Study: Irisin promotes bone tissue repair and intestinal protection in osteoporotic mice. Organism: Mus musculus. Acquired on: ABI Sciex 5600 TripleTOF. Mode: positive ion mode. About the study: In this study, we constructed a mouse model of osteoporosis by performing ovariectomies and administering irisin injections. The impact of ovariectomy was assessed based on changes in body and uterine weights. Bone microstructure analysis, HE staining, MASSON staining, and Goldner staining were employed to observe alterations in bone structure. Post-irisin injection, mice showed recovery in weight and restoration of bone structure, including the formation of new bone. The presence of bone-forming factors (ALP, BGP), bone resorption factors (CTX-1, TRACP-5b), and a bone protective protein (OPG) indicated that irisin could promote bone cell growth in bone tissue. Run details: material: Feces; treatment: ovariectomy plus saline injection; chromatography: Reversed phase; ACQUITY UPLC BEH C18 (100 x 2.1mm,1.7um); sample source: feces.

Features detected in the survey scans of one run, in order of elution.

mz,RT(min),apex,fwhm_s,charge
97.5147,6.49,1.3e6,104,-
122.5472,6.53,1.2e6,109,-
358.3680,6.54,4.0e6,5,1
102.5358,6.54,2.2e6,101,-
311.2580,6.56,4.1e6,6,1
293.2475,6.56,1.4e6,21,-
520.3399,6.56,9.9e5,8,1
329.2686,6.57,5.8e6,6,1
297.2423,6.57,1.5e6,11,1
370.2953,6.57,1.1e6,6,-
374.3265,6.57,8.5e5,7,-
261.2213,6.57,6.3e5,12,-
204.6246,6.57,6.0e5,6,-
371.2580,6.59,1.5e6,6,1
81.5211,6.64,6.1e6,110,-
454.2925,6.64,1.1e6,6,1
104.0305,6.64,6.2e5,55,-
99.0140,6.68,1.2e6,22,-
439.3208,6.70,4.7e6,6,1
177.1638,6.70,1.8e6,9,-
270.3156,6.72,5.0e6,7,1
303.2318,6.72,7.8e5,35,-
235.1693,6.75,3.0e6,13,1
353.2687,6.76,5.5e6,7,1
371.2792,6.76,1.6e6,10,1
393.2610,6.76,1.1e6,10,1
255.2319,6.78,3.6e6,7,1
299.2372,6.78,9.7e5,6,-
237.2213,6.78,9.2e5,6,-
249.1850,6.78,8.2e5,22,-
495.3405,6.78,6.1e5,11,2
271.2268,6.79,8.5e5,33,-
112.5198,6.79,6.3e5,31,-
473.3271,6.80,1.7e6,4,2
309.6825,6.80,1.2e6,13,-
187.6037,6.80,7.6e5,8,-
111.5409,6.80,5.9e5,123,-
263.2369,6.82,4.7e6,14,1
353.1773,6.82,1.4e6,15,1
451.3137,6.82,1.3e6,6,2
245.2265,6.82,8.8e5,13,-
884.5931,6.82,6.5e5,9,-
442.8006,6.82,5.9e5,9,2
99.0140,6.83,1.1e6,13,-
210.1326,6.83,9.7e5,16,-
179.1430,6.83,8.3e5,17,-
189.6193,6.83,7.3e5,13,-
453.7915,6.83,6.8e5,5,-
840.5668,6.85,1.8e6,6,1
443.3520,6.85,1.0e6,11,-
431.7784,6.85,9.5e5,6,2
375.2530,6.85,8.6e5,6,-
420.7873,6.85,7.9e5,6,2
356.2116,6.85,7.3e5,10,-
431.2494,6.85,6.9e5,27,2
433.3312,6.85,6.5e5,9,-
429.3007,6.86,1.0e6,6,2
208.1169,6.86,6.8e5,20,-
796.5414,6.87,4.5e6,6,1
779.5138,6.87,8.8e5,7,-
801.4965,6.88,1.2e6,6,1
757.4700,6.89,2.2e6,6,1
735.4886,6.89,2.2e6,6,1
258.2428,6.89,1.5e6,13,-
773.4447,6.89,1.1e6,7,-
387.2215,6.89,8.9e5,5,-
365.2084,6.91,1.3e6,6,2
713.4435,6.92,3.7e6,6,1
691.4617,6.92,3.6e6,6,1
729.4181,6.92,1.4e6,10,1
78.7207,6.92,9.7e5,6,-
455.3156,6.93,5.4e6,6,1
647.4365,6.94,6.1e6,6,1
669.4186,6.94,5.3e6,5,1
685.3923,6.94,2.2e6,10,1
343.1952,6.94,1.4e6,5,2
692.4936,6.94,8.3e5,6,1
351.1816,6.94,6.5e5,10,-
641.3657,6.95,2.8e6,9,1
343.2858,6.95,1.9e6,146,-
321.1822,6.95,1.4e6,8,2
648.4683,6.95,1.4e6,7,1
422.7619,6.95,1.1e6,106,-
625.3913,6.96,6.8e6,10,1
329.1683,6.96,6.5e5,8,-
277.1798,6.98,6.7e5,8,-
299.1690,6.99,1.5e6,6,2
597.3391,7.00,2.9e6,11,1
604.4416,7.00,1.8e6,10,1
330.2638,7.00,1.8e6,6,1
438.2979,7.00,1.5e6,8,1
307.1550,7.00,7.4e5,7,-
560.4153,7.01,2.7e6,9,1
553.3134,7.01,2.6e6,9,1
277.1558,7.01,1.9e6,5,2
112.5198,7.01,8.8e5,17,-
263.1290,7.02,5.8e5,8,-
516.3896,7.03,2.6e6,11,1
509.2874,7.03,2.1e6,9,1
255.1426,7.03,1.4e6,8,2
